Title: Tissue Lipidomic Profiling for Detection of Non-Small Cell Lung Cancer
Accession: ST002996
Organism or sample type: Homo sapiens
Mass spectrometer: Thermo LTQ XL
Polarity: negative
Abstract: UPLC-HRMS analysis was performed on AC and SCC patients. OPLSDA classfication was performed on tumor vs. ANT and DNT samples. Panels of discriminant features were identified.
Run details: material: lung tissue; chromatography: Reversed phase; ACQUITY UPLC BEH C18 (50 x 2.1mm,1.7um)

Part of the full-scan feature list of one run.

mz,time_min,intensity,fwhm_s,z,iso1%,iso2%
240.927,7.14,4.6e4,35,-,-,-
163.003,7.16,1.0e5,12,-,-,-
163.014,7.16,8.2e4,26,-,-,-
839.557,7.16,6.3e4,10,-,-,-
185.035,7.16,6.3e4,28,-,-,-
313.239,7.16,6.1e4,37,-,-,-
303.233,7.16,5.7e4,21,-,-,-
189.041,7.16,5.5e4,10,-,-,-
199.025,7.16,4.9e4,17,-,-,-
251.057,7.16,4.8e4,17,-,-,-
752.562,7.18,8.9e4,11,-,-,-
123.019,7.18,7.4e4,39,-,-,-
213.041,7.18,6.4e4,39,-,-,-
210.041,7.18,5.8e4,8,-,-,-
884.572,7.18,5.7e4,16,-,-,-
956.618,7.21,2.4e5,41,1,40,-
130.040,7.21,1.9e5,66,-,-,-
225.061,7.21,8.7e4,46,-,-,-
880.569,7.21,7.5e4,15,-,-,-
937.584,7.21,7.4e4,26,-,-,-
922.602,7.21,7.3e4,16,-,-,-
897.581,7.21,7.2e4,26,-,-,-
196.051,7.21,6.4e4,46,-,-,-
963.601,7.21,5.9e4,22,-,-,-
195.067,7.21,5.7e4,38,-,-,-
204.030,7.21,5.1e4,18,-,-,-
326.081,7.21,4.8e4,21,-,-,-
808.513,7.23,1.6e5,20,-,-,-
895.571,7.23,1.5e5,33,-,-,-
154.040,7.23,1.1e5,80,-,-,-
1116.655,7.23,1.0e5,47,-,-,-
215.837,7.23,8.5e4,39,-,-,-
260.983,7.23,5.6e4,30,-,-,-
231.931,7.25,4.9e5,68,-,-,-
187.941,7.25,3.4e5,29,-,-,-
224.803,7.25,3.3e5,36,-,-,-
187.025,7.25,8.8e4,56,-,-,-
165.905,7.25,7.2e4,33,-,-,-
198.030,7.25,6.8e4,75,-,-,-
232.931,7.25,4.8e4,7,-,-,-
132.019,7.27,4.2e5,70,-,-,-
318.737,7.27,1.1e5,47,-,-,-
773.595,7.27,7.3e4,19,-,-,-
532.925,7.27,6.8e4,47,-,-,-
923.608,7.27,5.6e4,19,-,-,-
160.998,7.27,4.8e4,25,-,-,-
197.082,7.27,4.8e4,17,-,-,-
699.498,7.27,4.6e4,17,-,-,-
762.564,7.29,3.9e5,26,-,-,-
163.025,7.29,2.1e5,75,-,-,-
226.801,7.29,2.0e5,39,-,-,-
135.055,7.29,7.3e4,40,-,-,-
157.040,7.29,7.0e4,25,-,-,-
224.023,7.29,5.3e4,13,-,-,-
205.035,7.29,5.1e4,13,-,-,-
156.056,7.31,9.9e4,36,-,-,-
189.030,7.31,7.9e4,12,-,-,-
163.050,7.31,5.9e4,29,-,-,-
175.061,7.31,5.1e4,7,-,-,-
118.028,7.31,5.0e4,29,-,-,-
218.046,7.31,4.8e4,25,-,-,-
106.040,7.33,1.1e5,57,-,-,-
118.040,7.33,1.0e5,32,-,-,-
896.577,7.33,9.7e4,38,-,-,-
158.081,7.33,6.8e4,32,-,-,-
763.569,7.35,2.3e5,23,-,-,-
769.556,7.35,4.9e4,8,-,-,-
170.046,7.35,4.8e4,9,-,-,-
955.614,7.37,4.4e5,47,-,-,-
148.050,7.37,1.3e5,48,-,-,-
280.093,7.37,9.4e4,25,-,-,-
191.107,7.37,8.1e4,39,-,-,-
226.036,7.37,7.7e4,45,-,-,-
820.522,7.37,6.5e4,21,-,-,-
233.046,7.37,5.8e4,23,-,-,-
873.458,7.37,5.4e4,17,-,-,-
864.612,7.39,3.6e5,23,1,52,-
278.093,7.39,2.0e5,35,-,-,-
842.590,7.39,1.7e5,15,1,33,-
671.467,7.39,1.3e5,13,-,-,-
117.019,7.39,9.7e4,25,-,-,-
136.050,7.39,7.3e4,53,-,-,-
177.030,7.39,7.0e4,32,-,-,-
104.024,7.39,5.6e4,11,-,-,-
279.053,7.42,3.1e5,32,-,-,-
789.539,7.42,3.0e5,40,-,-,-
121.039,7.42,2.6e5,52,-,-,-
1115.651,7.42,1.6e5,50,-,-,-
380.088,7.42,1.5e5,35,-,-,-
278.057,7.42,8.2e4,40,-,-,-
171.102,7.42,4.7e4,11,-,-,-
734.503,7.44,6.8e4,17,-,-,-
201.041,7.44,6.0e4,39,-,-,-
144.991,7.44,4.8e4,9,-,-,-
381.085,7.46,4.6e5,44,1,20,-
658.542,7.46,8.7e4,7,-,-,-
849.551,7.46,7.9e4,18,-,-,-
249.042,7.46,7.7e4,43,-,-,-
871.572,7.46,6.4e4,27,-,-,-
225.077,7.46,5.7e4,9,-,-,-
150.030,7.46,5.5e4,22,-,-,-
158.071,7.46,4.8e4,21,-,-,-
295.084,7.46,4.6e4,11,-,-,-
209.066,7.48,1.0e5,5,-,-,-
840.574,7.48,7.3e4,16,-,-,-
906.620,7.48,7.2e4,10,-,-,-
191.035,7.48,6.2e4,28,-,-,-
152.034,7.48,5.9e4,46,-,-,-
140.034,7.48,5.6e4,19,-,-,-
136.862,7.48,5.0e4,17,-,-,-
132.055,7.50,9.9e4,37,-,-,-
210.030,7.50,6.8e4,17,-,-,-
455.102,7.50,6.4e4,45,-,-,-
125.023,7.50,6.1e4,15,-,-,-
136.998,7.50,6.0e4,32,-,-,-
162.066,7.50,6.0e4,44,-,-,-
880.604,7.51,5.4e5,22,1,46,12
325.078,7.51,2.7e5,45,-,-,-
824.582,7.51,1.3e5,13,-,-,-
207.067,7.51,1.2e5,48,-,-,-
244.067,7.51,1.1e5,22,-,-,-
159.066,7.51,1.0e5,17,-,-,-
271.228,7.51,9.8e4,91,-,-,-
232.988,7.51,7.4e4,20,-,-,-
147.055,7.51,6.5e4,48,-,-,-
687.545,7.51,5.8e4,13,-,-,-
307.067,7.51,5.4e4,9,-,-,-
289.073,7.51,5.2e4,25,-,-,-
269.212,7.51,5.0e4,5,-,-,-
648.914,7.51,5.0e4,22,-,-,-
290.069,7.53,2.0e5,30,-,-,-
351.074,7.53,1.2e5,13,-,-,-
323.079,7.53,1.1e5,22,-,-,-
242.176,7.53,9.1e4,48,-,-,-
370.140,7.53,9.0e4,19,-,-,-
219.045,7.53,8.8e4,27,-,-,-
166.040,7.53,8.1e4,37,-,-,-
183.067,7.53,7.7e4,17,-,-,-
134.046,7.53,7.2e4,33,-,-,-
199.062,7.53,6.4e4,32,-,-,-
249.978,7.53,4.8e4,5,-,-,-
293.176,7.55,2.7e5,57,-,-,-
722.568,7.55,1.6e5,7,-,-,-
404.105,7.55,1.1e5,20,-,-,-
171.066,7.55,8.4e4,41,-,-,-
763.598,7.55,8.0e4,18,-,-,-
260.058,7.55,7.5e4,42,-,-,-
265.073,7.55,7.3e4,34,-,-,-
367.264,7.55,6.3e4,17,-,-,-
156.030,7.55,6.0e4,38,-,-,-
129.018,7.57,5.1e5,123,-,-,-
1064.629,7.57,3.3e5,12,1,65,21
377.086,7.57,8.5e4,18,-,-,-
371.137,7.59,3.8e5,20,1,14,-
1090.644,7.59,1.4e5,11,1,50,-
249.078,7.59,1.3e5,33,-,-,-
163.907,7.59,1.1e5,42,-,-,-
174.066,7.59,6.3e4,38,-,-,-
791.543,7.62,2.3e5,16,-,-,-
225.041,7.62,9.1e4,11,-,-,-
341.126,7.62,7.2e4,40,-,-,-
238.037,7.62,6.6e4,11,-,-,-
134.893,7.62,6.4e4,19,-,-,-
199.025,7.62,6.1e4,11,-,-,-
180.881,7.62,5.2e4,16,-,-,-
195.050,7.62,4.6e4,26,-,-,-
664.417,7.64,5.2e5,17,1,48,-
790.501,7.64,1.7e5,19,1,60,-
180.630,7.64,1.2e5,23,-,-,-
723.451,7.64,1.1e5,23,-,-,-
233.154,7.64,7.9e4,15,-,-,-
170.046,7.64,6.2e4,8,-,-,-
176.046,7.64,6.1e4,43,-,-,-
151.039,7.66,6.9e4,32,-,-,-
721.981,7.66,5.7e4,11,-,-,-
145.629,7.68,1.1e5,10,-,-,-
175.025,7.68,6.4e4,20,-,-,-
132.019,7.70,4.2e5,79,-,-,-
626.537,7.70,2.3e5,7,1,35,-
162.981,7.70,1.6e5,7,-,-,-
207.031,7.70,1.0e5,34,-,-,-
121.003,7.70,1.0e5,15,-,-,-
180.030,7.70,8.1e4,16,-,-,-
211.062,7.70,7.5e4,25,-,-,-
196.062,7.70,6.1e4,48,-,-,-
189.041,7.70,5.8e4,29,-,-,-
230.047,7.70,5.2e4,10,-,-,-
207.041,7.70,4.9e4,5,-,-,-
905.596,7.72,4.3e5,24,1,31,-
722.448,7.72,2.5e5,19,-,-,-
225.012,7.72,9.9e4,21,-,-,-
162.030,7.72,7.6e4,52,-,-,-
700.495,7.72,6.1e4,9,-,-,-
210.041,7.72,5.3e4,25,-,-,-
163.025,7.74,1.7e5,30,-,-,-
181.051,7.74,1.3e5,18,-,-,-
586.523,7.74,9.3e4,8,-,-,-
117.019,7.74,7.4e4,10,-,-,-
296.068,7.74,6.4e4,32,-,-,-
223.028,7.76,1.3e5,14,-,-,-
141.019,7.78,5.1e5,121,-,-,-
601.507,7.78,4.4e5,19,-,-,-
165.040,7.78,1.9e5,10,-,-,-
1025.255,7.78,1.6e5,20,1,92,100
634.523,7.78,1.4e5,12,-,-,-
120.019,7.78,1.2e5,31,-,-,-
702.508,7.78,1.1e5,19,-,-,-
149.993,7.78,8.8e4,9,-,-,-
205.051,7.78,7.7e4,18,-,-,-
930.608,7.80,4.0e5,18,1,64,-
112.982,7.80,4.0e5,18,-,-,-
158.974,7.80,1.7e5,38,-,-,-
239.058,7.80,1.1e5,17,-,-,-
118.991,7.80,8.7e4,64,-,-,-
175.061,7.80,8.6e4,11,-,-,-
109.998,7.80,8.3e4,45,-,-,-
173.035,7.80,7.0e4,21,-,-,-
115.919,7.83,1.6e5,15,-,-,-
836.505,7.83,1.3e5,19,1,78,-
650.442,7.83,1.0e5,8,-,-,-
862.519,7.83,9.1e4,22,-,-,-
749.465,7.83,8.5e4,16,-,-,-
779.162,7.83,7.5e4,7,-,-,-
752.521,7.85,5.4e5,16,1,58,-
133.013,7.85,4.2e5,19,-,-,-
850.556,7.85,2.6e5,16,-,-,-
779.504,7.85,1.8e5,19,-,-,-
194.892,7.85,1.1e5,25,-,-,-
728.525,7.85,1.1e5,8,-,-,-
748.459,7.85,9.6e4,28,-,-,-
265.148,7.87,1.1e5,44,-,-,-
255.233,7.87,8.1e4,29,-,-,-
768.532,7.89,4.0e5,24,1,53,-
194.642,7.89,2.2e5,24,-,-,-
193.889,7.89,1.4e5,16,-,-,-
248.058,7.89,1.3e5,111,-,-,-
803.579,7.91,4.9e5,12,-,-,-
795.549,7.91,4.1e5,18,-,-,-
822.588,7.91,3.0e5,18,1,53,-
678.520,7.91,1.3e5,12,-,-,-
188.046,7.91,8.4e4,36,-,-,-
849.550,7.93,4.0e5,13,-,-,-
899.567,7.93,2.3e5,13,1,67,-
672.498,7.93,2.1e5,24,1,52,-
759.520,7.93,1.2e5,20,-,-,-
758.499,7.93,9.8e4,16,-,-,-
117.019,7.93,9.5e4,13,-,-,-
794.535,7.95,5.1e5,15,-,-,-
770.535,7.95,5.0e5,19,-,-,-
873.571,7.95,2.6e5,17,-,-,-
625.516,7.95,2.4e5,23,1,42,-
203.138,7.95,7.6e4,6,-,-,-
598.498,7.97,2.7e5,13,-,-,-
163.050,7.97,7.9e4,8,-,-,-
851.559,7.97,7.8e4,10,-,-,-
819.519,7.99,4.2e5,12,1,50,-
752.554,8.01,3.4e5,12,-,-,-
769.504,8.01,3.1e5,14,1,30,-
154.997,8.01,2.4e5,66,-,-,-
122.035,8.01,1.8e5,71,-,-,-
875.569,8.01,1.2e5,23,-,-,-
897.587,8.01,1.1e5,15,-,-,-
175.061,8.01,8.1e4,37,-,-,-
745.500,8.03,2.4e5,28,-,-,-
922.580,8.03,1.5e5,16,-,-,-
821.567,8.03,1.4e5,23,-,-,-
201.146,8.03,9.3e4,18,-,-,-
746.537,8.05,5.0e5,10,-,-,-
701.513,8.05,3.5e5,10,1,44,-
194.035,8.05,8.0e4,59,-,-,-
728.524,8.06,3.7e5,17,1,47,17
864.577,8.06,3.6e5,15,1,66,-
777.603,8.06,3.5e5,24,-,-,-
196.051,8.06,7.7e4,51,-,-,-
101.023,8.06,7.0e4,54,-,-,-
880.608,8.08,5.3e5,23,1,62,-
133.013,8.08,4.8e5,20,-,-,-
796.550,8.08,3.6e5,15,-,-,-
848.604,8.08,1.2e5,20,-,-,-
733.540,8.08,7.7e4,9,-,-,-
132.029,8.08,5.4e4,22,-,-,-
801.613,8.10,5.3e5,21,1,53,14
744.557,8.10,3.5e5,18,1,47,-
702.545,8.10,1.8e5,12,1,46,-
804.657,8.10,1.5e5,8,-,-,-
176.046,8.10,8.6e4,45,-,-,-
226.037,8.10,5.6e4,8,-,-,-
907.611,8.12,7.0e4,10,-,-,-
195.050,8.12,5.3e4,29,-,-,-
224.057,8.14,9.0e4,10,-,-,-
754.540,8.14,8.0e4,7,-,-,-
622.525,8.14,6.9e4,16,-,-,-
196.910,8.14,6.4e4,8,-,-,-
909.551,8.14,6.0e4,22,-,-,-
827.629,8.16,2.9e5,18,1,58,-
196.062,8.16,9.6e4,24,-,-,-
537.508,8.16,8.4e4,12,-,-,-
890.577,8.16,7.5e4,16,-,-,-
809.519,8.16,6.4e4,16,-,-,-
928.594,8.16,6.1e4,24,-,-,-
796.521,8.16,6.0e4,10,-,-,-
115.039,8.16,5.2e4,10,-,-,-
233.154,8.16,5.1e4,10,-,-,-
152.034,8.18,7.9e4,31,-,-,-
218.046,8.18,7.7e4,17,-,-,-
179.055,8.18,6.8e4,37,-,-,-
149.008,8.18,6.1e4,12,-,-,-
189.030,8.18,6.0e4,9,-,-,-
853.645,8.20,3.3e5,35,-,-,-
581.527,8.20,2.8e5,24,-,-,-
169.051,8.20,1.7e5,40,-,-,-
134.864,8.20,1.6e5,46,-,-,-
198.030,8.20,8.6e4,58,-,-,-
325.184,8.20,7.3e4,12,-,-,-
779.639,8.20,7.0e4,9,-,-,-
158.081,8.20,6.4e4,13,-,-,-
139.014,8.20,5.4e4,28,-,-,-
649.514,8.22,4.9e5,16,-,-,-
839.601,8.22,3.6e5,20,-,-,-
182.046,8.22,1.1e5,75,-,-,-
774.945,8.22,1.1e5,8,-,-,-
117.019,8.22,1.0e5,13,-,-,-
313.239,8.22,8.1e4,21,-,-,-
249.978,8.22,7.8e4,7,-,-,-
223.027,8.22,7.2e4,8,-,-,-
191.035,8.22,7.0e4,29,-,-,-
191.045,8.22,6.6e4,47,-,-,-
269.212,8.22,6.3e4,7,-,-,-
232.988,8.22,4.9e4,24,-,-,-
813.585,8.24,1.4e5,21,-,-,-
180.030,8.24,6.9e4,39,-,-,-
173.081,8.24,6.5e4,16,-,-,-
212.046,8.24,6.4e4,43,-,-,-
275.040,8.24,5.8e4,32,-,-,-
125.899,8.24,5.2e4,30,-,-,-
182.035,8.26,2.4e5,442,-,-,-
701.534,8.26,1.6e5,18,-,-,-
187.062,8.26,8.9e4,29,-,-,-
200.046,8.26,8.2e4,47,-,-,-
188.046,8.26,7.7e4,53,-,-,-
211.062,8.26,6.3e4,40,-,-,-
153.029,8.26,6.2e4,27,-,-,-
912.572,8.26,5.7e4,12,-,-,-
210.041,8.26,5.5e4,37,-,-,-
826.599,8.28,1.1e5,15,-,-,-
115.002,8.28,1.0e5,43,-,-,-
160.014,8.28,9.9e4,291,-,-,-
118.991,8.28,9.4e4,43,-,-,-
727.547,8.28,8.9e4,14,-,-,-
104.024,8.28,6.3e4,43,-,-,-
220.062,8.28,5.7e4,22,-,-,-
142.050,8.28,5.7e4,12,-,-,-
170.035,8.29,2.5e5,50,-,-,-
131.035,8.29,1.9e5,46,-,-,-
159.030,8.29,1.2e5,40,-,-,-
117.019,8.29,9.7e4,42,-,-,-
195.030,8.29,9.4e4,96,-,-,-
184.062,8.29,8.8e4,17,-,-,-
164.045,8.29,8.3e4,31,-,-,-
213.041,8.29,7.8e4,50,-,-,-
340.130,8.29,4.8e4,9,-,-,-
116.024,8.31,4.3e5,101,-,-,-
132.867,8.31,2.4e5,61,-,-,-
239.028,8.31,2.0e5,30,-,-,-
160.051,8.31,1.5e5,50,-,-,-
728.559,8.31,1.1e5,10,-,-,-
210.030,8.31,9.9e4,18,-,-,-
150.030,8.31,8.1e4,42,-,-,-
189.007,8.31,6.9e4,48,-,-,-
862.596,8.31,6.5e4,17,-,-,-
164.034,8.31,6.2e4,28,-,-,-
179.035,8.31,5.7e4,22,-,-,-
215.057,8.31,5.6e4,12,-,-,-
118.028,8.31,5.1e4,25,-,-,-
136.039,8.31,4.7e4,17,-,-,-
167.035,8.33,1.8e5,25,-,-,-
289.055,8.33,1.0e5,16,-,-,-
136.998,8.33,6.1e4,13,-,-,-
236.028,8.33,5.8e4,9,-,-,-
247.062,8.33,4.8e4,16,-,-,-
770.571,8.35,2.8e5,18,-,-,-
137.034,8.35,1.1e5,32,-,-,-
165.019,8.35,9.5e4,31,-,-,-
148.014,8.35,7.0e4,28,-,-,-
198.067,8.35,6.0e4,40,-,-,-
175.025,8.35,6.0e4,32,-,-,-
297.243,8.35,5.1e4,7,-,-,-
173.046,8.37,1.7e5,42,-,-,-
874.619,8.37,1.1e5,20,1,49,-
129.054,8.37,6.9e4,36,-,-,-
234.066,8.37,6.2e4,30,-,-,-
163.050,8.37,5.7e4,28,-,-,-
269.212,8.37,5.0e4,14,-,-,-
165.030,8.37,4.8e4,17,-,-,-
858.613,8.39,2.1e5,25,1,20,-
163.025,8.39,2.0e5,40,-,-,-
825.566,8.39,1.8e5,17,-,-,-
700.909,8.39,7.1e4,17,-,-,-
847.584,8.41,1.1e5,18,1,45,-
771.574,8.41,9.9e4,21,-,-,-
